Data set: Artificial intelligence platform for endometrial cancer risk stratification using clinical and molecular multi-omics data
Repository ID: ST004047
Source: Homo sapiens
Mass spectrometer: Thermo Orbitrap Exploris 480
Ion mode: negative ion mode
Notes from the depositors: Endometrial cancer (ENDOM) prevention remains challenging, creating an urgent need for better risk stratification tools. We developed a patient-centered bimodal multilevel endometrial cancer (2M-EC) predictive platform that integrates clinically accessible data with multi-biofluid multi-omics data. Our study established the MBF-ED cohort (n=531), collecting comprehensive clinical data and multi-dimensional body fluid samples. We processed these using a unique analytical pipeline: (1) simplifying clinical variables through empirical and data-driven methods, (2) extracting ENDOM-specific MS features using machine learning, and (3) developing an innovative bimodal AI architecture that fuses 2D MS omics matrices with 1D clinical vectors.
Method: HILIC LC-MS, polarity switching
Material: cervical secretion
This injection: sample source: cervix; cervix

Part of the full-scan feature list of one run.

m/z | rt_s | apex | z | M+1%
896.587 | 211 | 2.9e5 | - | -
319.033 | 211 | 2.8e5 | - | -
183.028 | 211 | 2.8e5 | - | -
867.539 | 211 | 2.3e5 | - | -
256.155 | 211 | 2.1e5 | - | -
262.078 | 211 | 1.9e5 | - | -
312.823 | 211 | 1.9e5 | - | -
758.499 | 211 | 1.8e5 | - | -
98.619 | 211 | 1.7e5 | - | -
554.374 | 211 | 1.6e5 | - | -
186.077 | 211 | 1.4e5 | - | -
791.797 | 212 | 2.0e6 | - | -
913.579 | 212 | 1.0e6 | 1 | 50
73.030 | 212 | 9.5e5 | - | -
437.287 | 212 | 7.8e5 | - | -
838.559 | 212 | 6.9e5 | - | -
199.170 | 212 | 4.6e5 | - | -
871.532 | 212 | 4.5e5 | 1 | 52
247.073 | 212 | 4.2e5 | - | -
603.350 | 212 | 3.2e5 | - | -
307.228 | 212 | 2.5e5 | - | -
215.033 | 212 | 2.5e5 | - | -
269.249 | 212 | 2.5e5 | - | -
872.487 | 212 | 2.4e5 | - | -
92.726 | 212 | 2.4e5 | - | -
516.346 | 212 | 2.2e5 | - | -
848.485 | 212 | 2.0e5 | - | -
155.083 | 212 | 2.0e5 | - | -
145.087 | 212 | 1.9e5 | - | -
98.171 | 212 | 1.4e5 | - | -
856.510 | 213 | 7.9e5 | - | -
74.025 | 213 | 5.8e5 | - | -
490.331 | 213 | 5.5e5 | 1 | 31
296.100 | 213 | 3.2e5 | - | -
87.020 | 213 | 2.9e5 | - | -
804.801 | 213 | 2.8e5 | - | -
115.076 | 213 | 2.8e5 | - | -
255.114 | 213 | 2.6e5 | - | -
959.482 | 213 | 2.6e5 | - | -
90.060 | 213 | 2.4e5 | - | -
559.337 | 213 | 2.2e5 | - | -
939.522 | 213 | 2.1e5 | - | -
258.171 | 213 | 2.1e5 | - | -
411.250 | 213 | 2.0e5 | - | -
167.119 | 213 | 2.0e5 | - | -
970.526 | 213 | 2.0e5 | - | -
146.025 | 213 | 1.9e5 | - | -
419.257 | 213 | 1.9e5 | - | -
134.044 | 213 | 1.6e5 | - | -
832.511 | 213 | 9.3e5 | - | -
808.511 | 213 | 7.1e5 | - | -
723.496 | 213 | 5.3e5 | 1 | 45
538.352 | 213 | 4.8e5 | - | -
437.268 | 213 | 3.1e5 | - | -
815.842 | 213 | 2.9e5 | - | -
235.182 | 213 | 2.5e5 | - | -
297.244 | 213 | 2.2e5 | - | -
879.803 | 213 | 1.6e5 | - | -
806.497 | 214 | 8.7e5 | 1 | 64
204.028 | 214 | 6.8e5 | - | -
158.046 | 214 | 5.9e5 | - | -
572.301 | 214 | 4.9e5 | 1 | 33
792.800 | 214 | 4.5e5 | - | -
488.314 | 214 | 3.9e5 | - | -
839.563 | 214 | 3.7e5 | 1 | 54
142.051 | 214 | 3.2e5 | - | -
95.281 | 214 | 2.9e5 | - | -
197.043 | 214 | 2.9e5 | - | -
98.036 | 214 | 2.0e5 | - | -
125.024 | 214 | 2.0e5 | - | -
264.049 | 214 | 1.9e5 | - | -
294.180 | 214 | 1.8e5 | - | -
110.036 | 214 | 1.8e5 | - | -
111.009 | 214 | 1.5e5 | - | -
474.076 | 215 | 4.8e5 | - | -
230.140 | 215 | 2.7e5 | - | -
782.498 | 215 | 2.6e5 | - | -
327.094 | 215 | 2.4e5 | - | -
182.046 | 215 | 2.2e5 | - | -
115.040 | 215 | 2.9e6 | 1 | 5
128.035 | 215 | 9.1e5 | - | -
218.082 | 215 | 7.5e5 | - | -
101.061 | 215 | 7.3e5 | - | -
220.101 | 215 | 5.1e5 | - | -
208.048 | 215 | 3.4e5 | - | -
123.033 | 215 | 3.2e5 | - | -
380.029 | 215 | 2.7e5 | - | -
71.050 | 215 | 1.8e5 | - | -
83.014 | 215 | 1.7e5 | - | -
217.098 | 215 | 1.6e5 | - | -
277.218 | 215 | 1.6e5 | - | -
462.299 | 216 | 2.3e6 | 1 | 27
243.018 | 216 | 1.0e6 | - | -
813.546 | 216 | 6.5e5 | 1 | 45
265.075 | 216 | 4.4e5 | - | -
113.024 | 216 | 4.2e5 | - | -
140.072 | 216 | 3.7e5 | - | -
87.045 | 216 | 3.6e5 | - | -
534.357 | 216 | 3.6e5 | - | -
809.516 | 216 | 3.3e5 | - | -
